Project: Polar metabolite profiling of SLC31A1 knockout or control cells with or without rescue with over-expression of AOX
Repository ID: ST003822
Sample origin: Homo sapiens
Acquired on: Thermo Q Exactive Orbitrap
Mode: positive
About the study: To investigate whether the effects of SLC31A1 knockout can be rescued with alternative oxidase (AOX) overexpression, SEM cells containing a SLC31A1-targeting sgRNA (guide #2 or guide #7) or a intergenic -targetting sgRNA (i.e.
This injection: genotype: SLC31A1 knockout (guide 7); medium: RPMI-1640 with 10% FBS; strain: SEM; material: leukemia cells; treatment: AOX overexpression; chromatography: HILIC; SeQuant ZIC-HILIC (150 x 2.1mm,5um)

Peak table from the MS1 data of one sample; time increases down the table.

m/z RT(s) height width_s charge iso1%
241.033 640 5.0e4 14 - -
178.071 640 5.0e4 24 - -
257.029 640 4.3e4 9 - -
506.112 640 4.1e4 31 - -
313.066 641 8.9e4 17 - -
313.029 641 8.7e4 9 - -
331.076 641 6.7e4 37 - -
291.047 641 5.7e4 9 - -
175.071 641 4.7e4 11 - -
286.076 641 4.6e4 15 - -
493.079 641 3.6e4 12 - -
329.048 641 3.5e4 11 - -
141.018 643 3.1e5 15 - -
363.091 643 2.3e5 63 - -
345.080 643 9.3e4 55 - -
464.101 643 7.2e4 14 - -
171.029 643 6.6e4 44 - -
584.144 643 4.6e4 136 - -
103.058 643 3.4e4 26 - -
295.065 644 2.8e5 14 - -
387.033 644 8.3e4 24 - -
426.068 644 5.8e4 21 - -
184.082 644 4.5e4 14 - -
321.081 644 4.0e4 63 - -
231.097 646 3.3e5 6 - -
249.108 646 2.3e5 6 - -
447.074 646 1.0e5 57 - -
387.064 646 1.0e5 34 - -
180.050 646 6.7e4 14 - -
358.133 646 6.6e4 12 - -
351.031 646 6.2e4 14 - -
398.071 646 5.6e4 29 - -
480.133 646 5.3e4 117 - -
137.071 646 4.9e4 259 - -
216.050 646 3.8e4 29 - -
146.045 646 3.7e4 17 - -
589.043 647 1.7e5 14 - -
155.034 647 1.1e5 23 - -
523.129 647 7.6e4 66 - -
155.082 647 5.8e4 465 - -
